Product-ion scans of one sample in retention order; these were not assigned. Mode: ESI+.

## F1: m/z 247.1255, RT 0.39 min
**dominant [40-100%]** 112.075, 114.976, 118.086, 130.045, 141.010, 143.050, 173.037, 185.037, 187.124, 201.130, 223.010, 228.963, 230.043, 230.103

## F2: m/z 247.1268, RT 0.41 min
**dominant [40-100%]** 118.083, 247.129
**intermediate [10-40%]** 113.038, 116.069, 119.089, 130.051, 176.113, 176.999, 186.091, 211.078, 212.114, 228.103, 229.801, 245.093

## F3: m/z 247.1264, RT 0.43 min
**dominant [40-100%]** 230.104, 247.125
**intermediate [10-40%]** 96.984, 103.080, 111.077, 118.088, 120.080, 130.050, 132.104, 143.119, 158.963, 184.104, 201.123, 202.128

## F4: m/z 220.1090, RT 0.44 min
**dominant [40-100%]** 124.955, 177.118, 220.107
**intermediate [10-40%]** 95.061, 96.944, 131.000, 131.073, 161.030, 178.076, 181.081, 199.067, 201.128, 212.082, 218.169

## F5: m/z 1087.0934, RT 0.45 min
**dominant [40-100%]** 922.008
**intermediate [10-40%]** 120.083, 166.084, 303.082, 403.158, 452.171, 469.900, 754.532, 914.007, 921.821, 939.750, 993.245, 1004.554, 1005.589

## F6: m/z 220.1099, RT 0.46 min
**dominant [40-100%]** 95.059, 173.126, 176.118, 218.213
**intermediate [10-40%]** 94.070, 112.994, 117.884, 132.105, 160.097, 169.104, 174.125, 182.111, 183.104, 218.089

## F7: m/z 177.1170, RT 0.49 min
**dominant [40-100%]** 137.052, 159.073, 161.068
**intermediate [10-40%]** 119.084, 120.107, 128.949, 129.115, 131.000, 132.084, 138.116, 141.058, 158.118, 167.138, 175.118

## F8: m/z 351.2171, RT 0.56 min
**dominant [40-100%]** 133.950, 151.101, 160.066, 160.133, 218.174, 221.083, 223.049, 259.019, 265.089, 289.023, 289.277, 291.192, 291.226, 348.918

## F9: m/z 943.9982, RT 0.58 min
**dominant [40-100%]** 257.098, 292.028, 386.222, 399.069, 470.474, 533.873, 562.750, 621.905, 750.990, 757.505, 811.369, 835.042, 854.052, 882.185

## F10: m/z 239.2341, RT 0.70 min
**dominant [40-100%]** 112.027, 131.000, 144.987, 159.091, 177.006, 189.994, 194.136, 195.127, 223.126
**intermediate [10-40%]** 175.035, 180.998, 181.073, 208.067, 222.039

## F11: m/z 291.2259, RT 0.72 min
**dominant [40-100%]** 160.132
**intermediate [10-40%]** 107.018, 161.133
**minor [0-10%]** 100.075, 144.099, 145.102, 154.822, 160.011, 160.103, 161.057, 178.964, 188.092, 220.958, 233.111

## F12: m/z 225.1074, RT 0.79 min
**dominant [40-100%]** 131.002, 135.118, 160.984, 166.079, 199.002, 223.096, 225.109
**intermediate [10-40%]** 77.879, 120.087, 167.101, 173.131, 180.044

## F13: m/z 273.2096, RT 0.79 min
**dominant [40-100%]** 147.058, 168.928, 189.240, 221.026, 227.040, 255.234, 271.118

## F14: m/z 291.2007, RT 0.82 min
**dominant [40-100%]** 160.134
**intermediate [10-40%]** 102.088, 118.041, 132.171, 133.023, 133.065, 142.121, 147.043, 149.014, 160.059, 161.138, 174.062, 266.987, 273.216

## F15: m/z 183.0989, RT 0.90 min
**dominant [40-100%]** 125.983, 141.955, 183.100
**intermediate [10-40%]** 97.062, 104.882, 144.042, 145.126, 162.998, 164.937, 165.044, 167.076, 167.119, 181.084, 181.180

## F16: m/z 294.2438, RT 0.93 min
**dominant [40-100%]** 160.132, 161.134
**intermediate [10-40%]** 89.954, 102.090, 109.008, 115.027, 181.089, 182.081, 235.067, 270.740
**minor [0-10%]** 125.093, 221.035, 247.103, 294.244

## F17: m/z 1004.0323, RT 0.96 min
**dominant [40-100%]** 433.996, 681.482, 943.987
**intermediate [10-40%]** 427.787, 430.937, 443.085, 616.640, 640.952, 792.494, 828.979, 851.308, 884.722, 922.994, 944.986

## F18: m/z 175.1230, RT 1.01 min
**dominant [40-100%]** 116.972, 131.003, 159.077, 164.057, 173.079
**intermediate [10-40%]** 100.989, 114.073, 115.034, 129.114, 132.025, 141.089, 158.088, 158.119, 175.121

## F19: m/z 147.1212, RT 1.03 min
**dominant [40-100%]** 91.056, 101.057, 111.018, 111.104, 117.058, 120.113, 121.937, 128.019, 129.112, 132.102, 138.122, 138.983
**intermediate [10-40%]** 104.007, 145.081

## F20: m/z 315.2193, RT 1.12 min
**dominant [40-100%]** 131.000, 142.879, 180.001, 216.119, 221.000, 245.052, 253.124, 268.163, 313.081, 313.173, 313.209
**intermediate [10-40%]** 221.038
**minor [0-10%]** 232.763

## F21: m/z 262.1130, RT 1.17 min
**dominant [40-100%]** 111.052, 115.962, 130.045, 132.099, 133.104, 136.924, 151.071, 176.026, 177.046, 188.070, 205.055, 235.114, 244.118
**intermediate [10-40%]** 246.087

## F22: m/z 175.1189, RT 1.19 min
**dominant [40-100%]** 159.081, 175.118
**intermediate [10-40%]** 76.033, 83.943, 112.086, 114.092, 115.039, 115.076, 128.985, 129.121, 137.061, 155.102, 157.999, 173.074

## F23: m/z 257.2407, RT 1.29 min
**dominant [40-100%]** 257.244
**intermediate [10-40%]** 101.061, 121.038, 123.122, 130.997, 134.961, 138.093, 166.860, 207.127, 213.040, 219.207, 223.138, 237.222, 239.146

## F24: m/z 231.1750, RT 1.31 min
**dominant [40-100%]** 138.089, 141.096, 144.958, 183.110, 185.167, 229.132
**intermediate [10-40%]** 151.034, 158.963, 172.791, 185.118, 194.958, 211.101, 212.988, 229.016

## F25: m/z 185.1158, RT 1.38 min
**dominant [40-100%]** 183.099
**intermediate [10-40%]** 97.964, 110.980, 111.041, 113.958, 137.077, 141.955, 143.958, 161.968, 165.113, 169.080, 171.105, 177.991
**minor [0-10%]** 183.163

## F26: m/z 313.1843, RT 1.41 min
**dominant [40-100%]** 110.108, 124.047, 145.069, 203.023, 219.019, 221.035, 221.133, 225.027, 227.031, 250.150, 253.140, 281.177, 299.283, 311.158

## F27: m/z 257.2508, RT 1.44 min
**dominant [40-100%]** 133.092, 225.089, 237.224, 257.248
**intermediate [10-40%]** 135.866, 145.995, 148.034, 149.138, 149.946, 195.058, 195.962, 213.011, 223.097, 238.222

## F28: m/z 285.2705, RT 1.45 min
**dominant [40-100%]** 164.988, 207.881
**intermediate [10-40%]** 78.885, 112.035, 121.103, 167.173, 178.961, 192.973, 219.213, 223.102, 239.023, 240.037, 283.105, 283.132

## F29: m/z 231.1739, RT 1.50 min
**dominant [40-100%]** 105.033, 156.081, 187.043, 192.968, 197.042, 207.018, 229.084
**intermediate [10-40%]** 144.973, 151.037, 193.004, 212.994, 229.021, 229.148, 231.173

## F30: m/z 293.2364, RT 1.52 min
**dominant [40-100%]** 160.132
**intermediate [10-40%]** 102.092, 136.126, 140.980, 142.125, 143.126, 147.031, 156.013, 161.141, 199.061, 233.150, 259.089, 274.226, 274.822

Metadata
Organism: Homo sapiens
Instrument: maXis
Material: skin swab
Extract: ethanol-water (1:1)
Clinical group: healthy
Method: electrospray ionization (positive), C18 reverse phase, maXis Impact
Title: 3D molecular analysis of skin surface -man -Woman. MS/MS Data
